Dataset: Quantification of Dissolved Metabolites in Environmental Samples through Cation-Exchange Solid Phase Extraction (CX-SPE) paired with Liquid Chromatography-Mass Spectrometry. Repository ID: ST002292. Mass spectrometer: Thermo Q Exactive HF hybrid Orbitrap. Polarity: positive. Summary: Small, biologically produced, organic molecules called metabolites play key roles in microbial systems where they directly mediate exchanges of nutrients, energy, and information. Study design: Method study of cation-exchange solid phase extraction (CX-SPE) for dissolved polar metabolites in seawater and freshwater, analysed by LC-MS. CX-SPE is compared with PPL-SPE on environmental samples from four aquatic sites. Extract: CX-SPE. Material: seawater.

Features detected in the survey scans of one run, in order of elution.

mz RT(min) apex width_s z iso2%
355.021 12.81 4.2e4 9 - -
248.961 12.81 1.6e4 10 - -
224.982 12.81 1.6e4 8 - -
294.969 12.83 6.9e4 13 - -
400.093 12.83 5.4e4 11 - -
311.057 12.83 4.5e4 10 - -
334.962 12.83 3.7e4 13 - -
204.979 12.83 3.0e4 12 - -
195.013 12.83 2.9e4 10 - -
286.956 12.83 2.4e4 12 - -
383.010 12.83 2.2e4 7 - -
428.083 12.83 2.0e4 10 - -
184.980 12.83 2.0e4 18 - -
244.972 12.83 1.6e4 10 - -
162.998 12.83 1.6e4 10 - -
275.278 12.83 1.5e4 60 - -
215.988 12.83 1.4e4 9 - -
120.081 12.83 1.4e4 11 - -
450.065 12.85 1.7e4 8 - -
400.933 12.85 1.6e4 11 - -
361.028 12.85 1.5e4 4 - -
190.057 12.85 1.4e4 7 - -
238.977 12.87 8.4e4 12 - -
172.024 12.87 2.3e4 11 - -
165.991 12.87 1.4e4 24 - -
278.969 12.88 3.4e4 10 - -
336.862 12.93 1.7e4 53 - -
210.930 12.95 1.7e4 101 - -
276.895 12.96 1.6e4 70 - -
378.863 12.98 1.8e4 41 - -
229.199 12.98 1.3e4 52 - -
262.900 13.00 1.7e4 79 - -
374.029 13.01 1.6e4 63 - -
279.903 13.01 1.3e4 21 - -
334.944 13.03 1.3e4 41 - -
178.986 13.05 3.5e4 169 - -
352.260 13.06 1.4e4 66 - -
78.956 13.08 4.8e4 244 - -
355.934 13.10 1.4e4 52 - -
362.023 13.11 5.1e4 89 - -
120.941 13.13 2.1e4 92 - -
268.893 13.13 1.7e4 83 - -
146.926 13.14 2.0e4 97 - -
151.050 13.14 1.3e4 31 - -
252.025 13.16 4.7e4 90 - -
202.934 13.16 3.2e4 87 - -
402.883 13.16 2.8e4 84 - -
213.094 13.16 2.3e4 32 - -
452.322 13.16 1.7e4 51 - -
399.891 13.16 1.5e4 85 - -
353.207 13.16 1.4e4 52 - -
141.983 13.18 1.9e4 184 - -
194.997 13.18 1.9e4 181 - -
340.042 13.19 1.9e4 89 - -
405.054 13.24 1.4e4 42 - -
424.024 13.24 1.3e4 36 - -
292.876 13.28 5.4e4 88 - -
226.905 13.28 3.8e4 88 - -
317.997 13.28 1.8e4 86 - -
430.023 13.28 1.5e4 34 - -
230.916 13.36 4.5e4 103 - -
402.016 13.36 2.9e4 87 - -
200.975 13.36 2.4e4 37 - -
352.047 13.36 2.0e4 41 - -
296.053 13.37 6.5e4 90 - -
232.912 13.37 1.8e4 121 - -
357.990 13.37 1.6e4 83 - -
128.071 13.37 1.4e4 28 - -
240.967 13.37 1.4e4 20 - -
290.884 13.39 2.7e4 90 - -
384.221 13.39 1.8e4 39 - -
180.982 13.41 1.5e4 133 - -
102.034 13.44 1.4e4 7 - -
167.107 13.47 1.4e4 148 - -
148.097 13.47 1.4e4 20 - -
332.869 13.49 2.0e4 84 - -
208.939 13.49 1.5e4 80 - -
178.993 13.51 3.2e4 28 - -
452.322 13.53 1.5e4 102 - -
93.034 13.53 1.5e4 62 - -
190.108 13.53 1.4e4 31 - -
286.860 13.54 1.5e4 48 - -
220.925 13.56 2.4e4 64 - -
398.840 13.59 1.4e4 80 - -
164.971 13.61 1.5e4 134 - -
144.113 13.66 1.7e4 91 - -
540.211 13.67 1.7e4 61 - -
464.883 13.67 1.4e4 20 - -
184.920 13.69 3.0e4 87 - -
424.024 13.69 1.6e4 27 - -
294.874 13.71 1.6e4 83 - -
353.207 13.72 1.4e4 11 - -
160.023 13.72 1.4e4 18 - -
334.944 13.72 1.4e4 13 - -
340.882 13.76 5.2e4 87 - -
214.984 13.76 2.6e4 163 - -
186.953 13.76 1.9e4 166 - -
270.909 13.76 1.4e4 50 - -
467.988 13.77 1.5e4 19 - -
200.968 13.80 1.9e4 148 - -
260.981 13.82 2.4e4 11 - -
384.221 13.82 1.4e4 48 - -
165.991 13.82 1.4e4 24 - -
186.912 13.85 4.5e4 86 - -
180.102 13.85 1.6e4 115 - -
158.986 13.85 1.4e4 129 - -
424.864 13.85 1.4e4 74 - -
142.948 13.87 2.9e4 62 - -
130.958 13.87 2.2e4 87 - -
305.048 13.87 1.7e4 19 - -
304.176 13.94 1.4e4 53 - -
242.907 13.96 1.8e4 58 - -
268.947 13.97 3.9e4 11 - -
129.957 13.97 3.4e4 91 - -
287.991 13.97 1.9e4 11 - -
308.939 13.97 1.8e4 10 - -
536.166 13.97 1.4e4 15 - -
393.291 13.97 1.4e4 18 - -
98.097 13.97 1.3e4 11 - -
193.002 13.99 4.4e4 180 - -
92.071 13.99 4.1e4 72 - -
246.965 14.00 5.7e4 10 - -
115.964 14.00 1.6e4 81 - -
422.869 14.02 2.2e4 88 - -
319.107 14.02 1.4e4 10 - -
316.188 14.02 1.3e4 39 - -
250.892 14.04 4.4e4 88 - -
352.260 14.09 1.4e4 15 - -
139.988 14.12 5.0e4 180 - -
202.922 14.12 3.5e4 91 - -
296.918 14.12 3.4e4 85 - -
322.910 14.12 3.2e4 92 - -
220.887 14.12 1.7e4 52 - -
446.846 14.12 1.6e4 77 - -
344.892 14.12 1.4e4 30 - -
356.856 14.12 1.3e4 58 - -
112.062 14.14 8.4e4 14 - -
318.901 14.14 3.6e4 88 - -
310.878 14.14 2.3e4 27 - -
96.958 14.14 1.7e4 127 - -
89.060 14.14 1.6e4 10 - -
147.984 14.14 1.4e4 6 - -
401.888 14.14 1.4e4 25 - -
424.024 14.14 1.4e4 12 - -
167.093 14.14 1.4e4 14 - -
329.280 14.14 1.3e4 39 - -
96.056 14.15 5.6e4 18 - -
120.056 14.15 3.3e4 21 - -
70.041 14.15 2.1e4 18 - -
85.051 14.15 1.9e4 27 - -
106.066 14.15 1.8e4 13 - -
108.045 14.15 1.6e4 30 - -
170.097 14.15 1.3e4 88 - -
208.934 14.17 3.4e4 115 - -
162.929 14.17 2.6e4 88 - -
380.900 14.17 1.6e4 86 - -
120.081 14.17 1.5e4 13 - -
134.097 14.17 1.4e4 30 - -
160.901 14.17 1.4e4 84 - -
164.930 14.19 4.5e4 64 - -
229.199 14.19 1.5e4 83 - -
188.128 14.19 1.4e4 20 - -
313.144 14.20 2.6e4 26 - -
222.950 14.20 1.9e4 105 - -
304.900 14.20 1.7e4 62 - -
84.081 14.20 1.4e4 34 - -
270.885 14.22 3.7e4 35 - -
380.875 14.22 2.6e4 84 - -
254.980 14.22 2.3e4 25 - -
276.962 14.22 1.7e4 44 - -
222.879 14.22 1.5e4 28 - -
101.080 14.22 1.4e4 56 - -
97.051 14.24 2.2e4 30 - -
133.064 14.25 1.8e4 106 - -
148.112 14.25 1.5e4 364 - -
204.913 14.27 8.2e4 44 - -
376.008 14.29 1.9e4 32 - -
194.988 14.29 1.8e4 23 - -
360.868 14.29 1.6e4 37 - -
167.997 14.29 1.5e4 23 - -
142.004 14.29 1.5e4 56 - -
250.025 14.30 2.8e4 31 - -
134.071 14.33 1.4e4 35 - -
344.228 14.35 1.4e4 5 - -
326.905 14.37 3.3e4 17 - -
414.930 14.37 2.4e4 15 - -
306.921 14.37 2.0e4 13 - -
284.921 14.38 4.9e4 14 - -
374.911 14.38 4.8e4 17 - -
364.935 14.38 3.9e4 15 - -
480.035 14.38 2.4e4 16 - -
528.899 14.38 2.3e4 9 - -
324.914 14.38 2.2e4 15 - -
520.893 14.38 1.7e4 14 - -
414.904 14.38 1.5e4 15 - -
115.095 14.38 1.5e4 120 - -
285.229 14.38 1.4e4 47 - -
286.957 14.40 6.1e4 16 - -
304.923 14.40 5.4e4 15 - -
309.973 14.40 5.4e4 14 - -
